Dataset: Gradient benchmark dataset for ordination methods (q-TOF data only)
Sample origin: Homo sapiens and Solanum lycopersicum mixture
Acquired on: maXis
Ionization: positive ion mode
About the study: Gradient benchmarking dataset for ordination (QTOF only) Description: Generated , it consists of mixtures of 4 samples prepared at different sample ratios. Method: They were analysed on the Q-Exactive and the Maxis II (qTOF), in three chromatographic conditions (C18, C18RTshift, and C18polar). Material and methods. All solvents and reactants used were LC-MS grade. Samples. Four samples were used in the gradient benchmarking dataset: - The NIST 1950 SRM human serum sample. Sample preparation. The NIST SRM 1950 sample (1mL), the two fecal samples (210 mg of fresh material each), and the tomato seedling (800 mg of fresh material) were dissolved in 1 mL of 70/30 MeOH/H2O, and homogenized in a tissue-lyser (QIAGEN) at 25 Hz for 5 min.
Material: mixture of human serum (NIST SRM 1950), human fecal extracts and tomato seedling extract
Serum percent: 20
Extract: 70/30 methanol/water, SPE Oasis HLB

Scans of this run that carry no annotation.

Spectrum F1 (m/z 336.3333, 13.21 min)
mz 95.0486 abund 14 / mz 95.0884 abund 40 / mz 98.0618 abund 34 / mz 109.1028 abund 28 / mz 112.0756 abund 16 / mz 123.1168 abund 12
mz 124.0835 abund 14 / mz 126.0949 abund 27 / mz 133.1021 abund 28 / mz 140.1108 abund 18 / mz 154.1236 abund 87 / mz 155.1239 abund 11
mz 156.1417 abund 11 / mz 167.1333 abund 16 / mz 168.1383 abund 32 / mz 182.1573 abund 22 / mz 196.1710 abund 26 / mz 210.1846 abund 13
mz 212.2402 abund 19 / mz 263.2417 abund 11 / mz 280.2639 abund 100 / mz 281.2641 abund 24

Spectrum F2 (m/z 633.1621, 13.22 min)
mz 145.1057 abund 16 / mz 223.0641 abund 36 / mz 224.0651 abund 18 / mz 225.0468 abund 37 / mz 226.0440 abund 22 / mz 227.0418 abund 42
mz 277.1786 abund 26 / mz 281.1779 abund 18 / mz 285.0116 abund 46 / mz 286.0058 abund 25 / mz 287.0090 abund 26 / mz 299.0572 abund 27
mz 300.0631 abund 30 / mz 301.0637 abund 36 / mz 355.0674 abund 35 / mz 356.0689 abund 49 / mz 357.0674 abund 100 / mz 358.0627 abund 46
mz 361.0268 abund 16 / mz 362.0347 abund 23 / mz 519.4073 abund 27 / mz 545.2675 abund 21

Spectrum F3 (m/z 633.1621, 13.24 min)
mz 223.0635 abund 73 / mz 224.0674 abund 36 / mz 225.0463 abund 57 / mz 226.0444 abund 34 / mz 227.0414 abund 36 / mz 277.1826 abund 36
mz 285.0133 abund 52 / mz 286.0094 abund 38 / mz 287.0114 abund 50 / mz 299.0629 abund 57 / mz 300.0615 abund 44 / mz 301.0605 abund 56
mz 305.0251 abund 20 / mz 355.0712 abund 47 / mz 356.0701 abund 42 / mz 357.0675 abund 100 / mz 358.0735 abund 47 / mz 359.0264 abund 22
mz 361.0256 abund 24 / mz 362.0249 abund 21 / mz 519.4086 abund 26 / mz 545.2521 abund 22

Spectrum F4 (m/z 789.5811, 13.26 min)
mz 184.0749 abund 100 / mz 185.0728 abund 8 / mz 219.1784 abund 10 / mz 335.2557 abund 5 / mz 337.2723 abund 11 / mz 349.2389 abund 5
mz 357.2791 abund 14 / mz 358.2822 abund 8 / mz 359.2791 abund 4 / mz 397.2697 abund 33 / mz 398.2806 abund 14 / mz 415.2791 abund 36
mz 416.2847 abund 11 / mz 433.2951 abund 4 / mz 611.4716 abund 5 / mz 787.4993 abund 6

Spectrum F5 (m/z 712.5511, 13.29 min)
mz 94.0666 abund 9 / mz 107.0876 abund 10 / mz 123.1177 abund 7 / mz 131.0884 abund 8 / mz 145.1007 abund 8 / mz 231.2099 abund 11
mz 243.2130 abund 8 / mz 245.2346 abund 7 / mz 248.2380 abund 12 / mz 260.2394 abund 100 / mz 261.2415 abund 26 / mz 263.2367 abund 7
mz 278.2503 abund 30 / mz 318.2574 abund 8 / mz 337.2731 abund 9 / mz 514.4585 abund 8 / mz 515.4502 abund 8 / mz 532.4767 abund 20
mz 597.4801 abund 20 / mz 598.4890 abund 17 / mz 599.5078 abund 14 / mz 600.4993 abund 9

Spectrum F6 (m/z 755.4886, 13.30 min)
mz 184.0749 abund 100 / mz 185.0748 abund 5 / mz 491.2582 abund 7 / mz 629.4353 abund 4

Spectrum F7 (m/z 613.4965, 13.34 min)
mz 93.0695 abund 38 / mz 95.0862 abund 59 / mz 109.1039 abund 62 / mz 119.0862 abund 39 / mz 121.1021 abund 40 / mz 131.0874 abund 39
mz 133.1034 abund 59 / mz 135.1188 abund 52 / mz 147.1171 abund 49 / mz 149.1339 abund 70 / mz 159.1177 abund 51 / mz 161.1344 abund 54
mz 173.1336 abund 53 / mz 187.1500 abund 56 / mz 241.1936 abund 32 / mz 259.2081 abund 73 / mz 261.2209 abund 97 / mz 333.2406 abund 35
mz 335.2601 abund 100 / mz 336.2620 abund 50 / mz 337.2700 abund 40 / mz 595.4725 abund 62

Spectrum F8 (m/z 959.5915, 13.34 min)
mz 335.2607 abund 8 / mz 336.2626 abund 8 / mz 519.2877 abund 8 / mz 681.3466 abund 100 / mz 682.3477 abund 39 / mz 683.3613 abund 6
mz 797.5157 abund 11 / mz 798.5084 abund 6

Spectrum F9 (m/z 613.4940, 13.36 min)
mz 95.0864 abund 34 / mz 107.0867 abund 27 / mz 109.1021 abund 38 / mz 119.0865 abund 28 / mz 121.1019 abund 36 / mz 131.0866 abund 28
mz 133.1016 abund 38 / mz 135.1184 abund 43 / mz 145.1031 abund 37 / mz 147.1186 abund 45 / mz 149.1330 abund 33 / mz 159.1178 abund 42
mz 161.1336 abund 34 / mz 173.1340 abund 44 / mz 175.1495 abund 25 / mz 187.1482 abund 25 / mz 259.2060 abund 53 / mz 261.2219 abund 70
mz 333.2443 abund 24 / mz 335.2585 abund 100 / mz 337.2733 abund 39 / mz 595.4750 abund 46

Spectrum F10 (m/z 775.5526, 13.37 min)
mz 109.1020 abund 7 / mz 119.0865 abund 6 / mz 121.1019 abund 8 / mz 131.0869 abund 6 / mz 133.1013 abund 6 / mz 135.1182 abund 6
mz 147.1199 abund 6 / mz 149.1336 abund 10 / mz 159.1182 abund 6 / mz 161.1337 abund 6 / mz 163.1503 abund 6 / mz 173.1339 abund 8
mz 175.1491 abund 6 / mz 259.2068 abund 8 / mz 261.2221 abund 25 / mz 333.2386 abund 6 / mz 335.2585 abund 100 / mz 336.2618 abund 23
mz 337.2710 abund 9 / mz 369.2422 abund 8 / mz 613.4827 abund 14 / mz 614.4908 abund 8

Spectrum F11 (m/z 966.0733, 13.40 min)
mz 85.0317 abund 12 / mz 97.0271 abund 16 / mz 225.0421 abund 18 / mz 261.2231 abund 35 / mz 332.1550 abund 28 / mz 333.1445 abund 17
mz 335.1526 abund 40 / mz 335.2593 abund 100 / mz 336.1531 abund 14 / mz 336.2604 abund 25 / mz 337.1445 abund 16 / mz 409.1854 abund 15
mz 411.1944 abund 13 / mz 497.3085 abund 42 / mz 659.3622 abund 22 / mz 683.3516 abund 15 / mz 831.4622 abund 40 / mz 832.4485 abund 20
mz 833.4492 abund 15 / mz 961.5713 abund 24 / mz 962.5805 abund 65 / mz 963.5895 abund 32

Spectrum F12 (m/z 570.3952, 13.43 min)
mz 121.0994 abund 4 / mz 134.0465 abund 5 / mz 135.1251 abund 5 / mz 182.0519 abund 100 / mz 183.0525 abund 22 / mz 194.0246 abund 4
mz 194.0506 abund 28 / mz 196.0659 abund 24 / mz 250.1130 abund 46 / mz 251.1175 abund 6 / mz 283.2617 abund 4 / mz 284.2951 abund 20
mz 311.3001 abund 12 / mz 312.3201 abund 8 / mz 427.9969 abund 5 / mz 502.3186 abund 19 / mz 503.3380 abund 6 / mz 504.3134 abund 4
mz 514.3282 abund 27 / mz 515.3290 abund 10 / mz 516.3170 abund 4 / mz 568.5621 abund 14

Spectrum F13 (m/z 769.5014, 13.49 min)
mz 104.1039 abund 8 / mz 134.0518 abund 6 / mz 184.0755 abund 100 / mz 187.1480 abund 6 / mz 260.2112 abund 7 / mz 301.2237 abund 7
mz 489.2465 abund 17 / mz 490.2505 abund 9 / mz 519.2856 abund 16 / mz 597.4899 abund 9 / mz 712.5806 abund 7 / mz 767.3922 abund 8
mz 767.4693 abund 75

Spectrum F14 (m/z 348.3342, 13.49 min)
mz 86.0975 abund 57 / mz 109.0679 abund 50 / mz 112.0746 abund 100 / mz 138.0936 abund 96 / mz 139.1113 abund 53 / mz 166.1190 abund 48
mz 264.2319 abund 63 / mz 279.2574 abund 53

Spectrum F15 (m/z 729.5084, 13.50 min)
mz 109.1022 abund 4 / mz 134.9817 abund 10 / mz 163.1540 abund 5 / mz 184.0755 abund 100 / mz 185.0760 abund 6 / mz 261.2195 abund 7
mz 262.2521 abund 8 / mz 263.2365 abund 6 / mz 280.2629 abund 12 / mz 298.2811 abund 6 / mz 307.2256 abund 9 / mz 335.2242 abund 4
mz 338.2805 abund 4 / mz 552.4965 abund 22 / mz 570.5135 abund 7 / mz 597.4974 abund 9 / mz 619.4669 abund 16 / mz 729.5162 abund 4

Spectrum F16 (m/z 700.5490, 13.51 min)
mz 121.1011 abund 14 / mz 147.1222 abund 8 / mz 166.0612 abund 5 / mz 173.1354 abund 6 / mz 183.0446 abund 5 / mz 184.0731 abund 100
mz 189.1285 abund 6 / mz 237.2447 abund 5 / mz 248.2378 abund 91 / mz 249.2394 abund 13 / mz 250.2510 abund 7 / mz 262.2540 abund 44
mz 263.2439 abund 6 / mz 266.2452 abund 10 / mz 502.4232 abund 7 / mz 502.4613 abund 16 / mz 520.4642 abund 8 / mz 571.4895 abund 6
mz 572.4808 abund 5 / mz 574.4872 abund 8 / mz 575.4933 abund 9 / mz 622.0356 abund 5

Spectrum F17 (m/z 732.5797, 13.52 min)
mz 107.0858 abund 6 / mz 134.9818 abund 14 / mz 161.1364 abund 5 / mz 184.0747 abund 100 / mz 185.0759 abund 6 / mz 245.2284 abund 7
mz 262.2547 abund 22 / mz 263.2397 abund 6 / mz 272.2654 abund 6 / mz 280.2645 abund 33 / mz 281.2533 abund 5 / mz 298.2740 abund 10
mz 414.3097 abund 6 / mz 453.2375 abund 6 / mz 534.4846 abund 13 / mz 535.4944 abund 10 / mz 552.5001 abund 49 / mz 553.5012 abund 14
mz 554.5005 abund 6 / mz 570.5011 abund 9 / mz 619.4623 abund 8 / mz 620.4704 abund 6

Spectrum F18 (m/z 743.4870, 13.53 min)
mz 109.1005 abund 6 / mz 119.0886 abund 7 / mz 173.1482 abund 8 / mz 184.0742 abund 100 / mz 185.0828 abund 7 / mz 211.1100 abund 7
mz 257.1117 abund 7 / mz 267.0389 abund 7 / mz 272.2103 abund 8 / mz 307.2169 abund 7 / mz 309.2384 abund 6 / mz 314.2758 abund 6
mz 333.2354 abund 6 / mz 342.2747 abund 7 / mz 469.2608 abund 7 / mz 491.2589 abund 36 / mz 492.2662 abund 14 / mz 493.2782 abund 33
mz 572.4694 abund 7 / mz 583.4244 abund 10 / mz 597.4767 abund 6 / mz 601.5219 abund 30

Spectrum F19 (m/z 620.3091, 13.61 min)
mz 289.9435 abund 6 / mz 290.9292 abund 5 / mz 331.9553 abund 11 / mz 351.9603 abund 9 / mz 353.9565 abund 4 / mz 393.9708 abund 22
mz 413.9774 abund 13 / mz 415.9725 abund 15 / mz 455.9879 abund 21 / mz 457.9827 abund 7 / mz 459.2191 abund 5 / mz 460.2238 abund 7
mz 461.2322 abund 8 / mz 475.9949 abund 23 / mz 477.9913 abund 38 / mz 533.2531 abund 5 / mz 540.0062 abund 100 / mz 541.0087 abund 9
mz 558.0175 abund 31 / mz 561.2866 abund 84 / mz 562.2889 abund 33 / mz 593.2780 abund 14

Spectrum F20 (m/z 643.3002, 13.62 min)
mz 109.1053 abund 73 / mz 153.1272 abund 82 / mz 282.2832 abund 100 / mz 587.4420 abund 70 / mz 641.4479 abund 62

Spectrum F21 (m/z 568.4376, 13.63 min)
mz 119.0865 abund 45 / mz 131.0886 abund 29 / mz 133.1025 abund 62 / mz 143.0874 abund 35 / mz 145.1021 abund 100 / mz 147.1187 abund 27
mz 157.1010 abund 52 / mz 158.1097 abund 29 / mz 159.1163 abund 41 / mz 169.1013 abund 28 / mz 171.1181 abund 62 / mz 173.1339 abund 41
mz 175.1496 abund 31 / mz 183.1193 abund 42 / mz 185.1338 abund 53 / mz 187.1489 abund 26 / mz 195.1182 abund 26 / mz 197.1333 abund 45
mz 209.1326 abund 53 / mz 211.1498 abund 67 / mz 223.1479 abund 34 / mz 338.2592 abund 36

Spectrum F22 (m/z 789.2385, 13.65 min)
mz 184.0747 abund 100 / mz 185.0784 abund 9 / mz 561.2794 abund 4 / mz 621.3053 abund 43 / mz 622.3121 abund 16 / mz 623.3093 abund 5
mz 786.1522 abund 4

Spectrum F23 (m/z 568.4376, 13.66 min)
mz 105.0710 abund 38 / mz 119.0864 abund 58 / mz 121.1025 abund 41 / mz 131.0867 abund 38 / mz 133.1019 abund 63 / mz 143.0865 abund 46
mz 145.1030 abund 100 / mz 147.1175 abund 35 / mz 157.1032 abund 62 / mz 159.1178 abund 56 / mz 169.1015 abund 34 / mz 171.1171 abund 64
mz 173.1341 abund 57 / mz 183.1193 abund 56 / mz 185.1339 abund 47 / mz 187.1512 abund 30 / mz 195.1190 abund 35 / mz 197.1338 abund 57
mz 199.1513 abund 30 / mz 209.1336 abund 61 / mz 211.1494 abund 42 / mz 223.1497 abund 29

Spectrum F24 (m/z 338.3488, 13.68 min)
mz 95.0862 abund 54 / mz 97.0660 abund 36 / mz 97.1036 abund 71 / mz 100.0755 abund 30 / mz 107.0866 abund 69 / mz 109.1028 abund 34
mz 111.0809 abund 60 / mz 111.1183 abund 42 / mz 114.0944 abund 27 / mz 121.1017 abund 51 / mz 123.1174 abund 27 / mz 125.0997 abund 35
mz 128.1091 abund 40 / mz 135.1189 abund 100 / mz 139.1144 abund 29 / mz 149.1337 abund 57 / mz 153.1288 abund 32 / mz 163.1503 abund 33
mz 282.2796 abund 27 / mz 296.3318 abund 35 / mz 303.3016 abund 38 / mz 321.3159 abund 29

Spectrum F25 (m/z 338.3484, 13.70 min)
mz 93.0707 abund 60 / mz 95.0863 abund 89 / mz 97.0666 abund 56 / mz 97.1024 abund 73 / mz 100.0778 abund 67 / mz 107.0864 abund 87
mz 109.1023 abund 53 / mz 111.0818 abund 58 / mz 111.1173 abund 42 / mz 114.0923 abund 81 / mz 121.1021 abund 95 / mz 123.1177 abund 25
mz 125.0968 abund 35 / mz 128.1082 abund 35 / mz 135.1181 abund 100 / mz 139.1126 abund 31 / mz 142.1218 abund 23 / mz 149.1342 abund 87
mz 177.1650 abund 24 / mz 296.3314 abund 39 / mz 303.3053 abund 32 / mz 321.3159 abund 26

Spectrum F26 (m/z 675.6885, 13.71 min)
mz 109.1018 abund 7 / mz 111.1177 abund 5 / mz 128.1085 abund 8 / mz 135.1190 abund 9 / mz 142.1236 abund 6 / mz 149.1337 abund 9
mz 163.1508 abund 7 / mz 170.1551 abund 5 / mz 181.1623 abund 5 / mz 184.0758 abund 14 / mz 212.2022 abund 6 / mz 303.3051 abund 21
mz 304.3094 abund 6 / mz 321.3152 abund 36 / mz 322.3193 abund 7 / mz 338.3413 abund 100 / mz 339.3440 abund 25

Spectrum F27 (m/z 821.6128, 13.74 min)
mz 184.0719 abund 100 / mz 305.9735 abund 54 / mz 483.3394 abund 39 / mz 560.5020 abund 85

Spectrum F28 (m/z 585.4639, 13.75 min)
mz 95.0875 abund 46 / mz 107.0861 abund 36 / mz 121.1012 abund 42 / mz 133.1009 abund 64 / mz 135.1164 abund 38 / mz 145.1040 abund 53
mz 147.1186 abund 100 / mz 159.1196 abund 44 / mz 161.1351 abund 35 / mz 171.1205 abund 59 / mz 173.1344 abund 54 / mz 187.1482 abund 42
mz 189.1610 abund 35 / mz 201.1641 abund 39 / mz 217.1927 abund 36 / mz 231.1812 abund 50 / mz 259.2062 abund 36 / mz 261.2239 abund 39
mz 307.2269 abund 83 / mz 335.2605 abund 90 / mz 493.3972 abund 36 / mz 558.0182 abund 100

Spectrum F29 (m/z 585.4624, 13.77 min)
mz 95.0879 abund 54 / mz 109.1016 abund 53 / mz 119.0867 abund 58 / mz 121.1024 abund 68 / mz 133.1027 abund 100 / mz 135.1176 abund 76
mz 145.1021 abund 67 / mz 147.1180 abund 91 / mz 149.1332 abund 65 / mz 159.1193 abund 79 / mz 161.1337 abund 66 / mz 173.1347 abund 88
mz 175.1493 abund 57 / mz 185.1345 abund 53 / mz 187.1480 abund 65 / mz 215.1803 abund 60 / mz 233.1910 abund 55 / mz 261.2232 abund 61
mz 307.2275 abund 78 / mz 335.2590 abund 93 / mz 493.4035 abund 53 / mz 567.4412 abund 68

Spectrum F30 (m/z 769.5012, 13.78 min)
mz 121.1009 abund 4 / mz 185.0422 abund 4 / mz 307.2270 abund 7 / mz 335.2563 abund 4 / mz 469.2778 abund 6 / mz 491.2624 abund 100
mz 492.2649 abund 25 / mz 493.2663 abund 4 / mz 519.2931 abund 48 / mz 520.2958 abund 14
